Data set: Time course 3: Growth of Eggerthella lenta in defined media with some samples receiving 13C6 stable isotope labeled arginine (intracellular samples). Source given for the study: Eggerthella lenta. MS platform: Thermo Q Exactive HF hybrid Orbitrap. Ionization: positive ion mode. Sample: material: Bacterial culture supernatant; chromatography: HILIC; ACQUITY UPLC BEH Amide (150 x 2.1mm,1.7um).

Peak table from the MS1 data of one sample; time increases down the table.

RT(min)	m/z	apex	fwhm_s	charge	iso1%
1.64	170.1736	3.9e4	5	-	-
1.64	388.3421	3.8e4	5	-	-
1.65	153.1024	3.8e4	12	-	-
1.66	143.0898	4.4e4	9	-	-
1.67	99.0137	8.0e4	6	-	-
1.67	356.0441	3.6e4	4	-	-
1.68	332.3161	2.3e5	21	-	-
1.68	214.0638	1.8e5	11	-	-
1.68	151.0966	1.3e5	7	-	-
1.68	74.1083	1.2e5	28	-	-
1.68	215.1040	1.2e5	19	-	-
1.68	141.9895	1.1e5	16	-	-
1.68	233.1219	7.8e4	27	-	-
1.68	117.9597	6.1e4	17	-	-
1.68	91.0543	6.0e4	10	-	-
1.69	182.9756	2.4e5	14	-	-
1.69	115.9642	1.5e5	22	-	-
1.69	117.0740	4.8e4	6	-	-
1.69	80.0496	3.6e4	4	-	-
1.69	109.0762	3.0e4	6	-	-
1.70	141.9534	2.7e5	6	-	-
1.70	182.9764	2.3e5	35	-	-
1.70	256.1759	1.8e5	11	-	-
1.70	144.9766	1.3e5	8	-	-
1.70	196.1557	1.1e5	26	-	-
1.70	437.8160	5.6e4	7	-	-
1.70	298.8932	4.6e4	4	-	-
1.70	142.9850	4.5e4	8	-	-
1.71	354.9323	1.3e5	51	1	31
1.71	388.2544	9.9e4	7	-	-
1.71	289.2932	5.2e4	6	-	-
1.71	110.0602	4.9e4	14	-	-
1.71	360.8206	3.1e4	4	-	-
1.71	410.8034	4.6e4	8	-	-
1.71	115.0948	4.4e4	17	-	-
1.71	393.7952	3.2e4	7	-	-
1.72	200.9723	1.5e5	57	-	-
1.72	182.9990	1.1e5	3	-	-
1.72	219.0482	6.7e4	6	-	-
1.72	196.1876	6.6e4	15	-	-
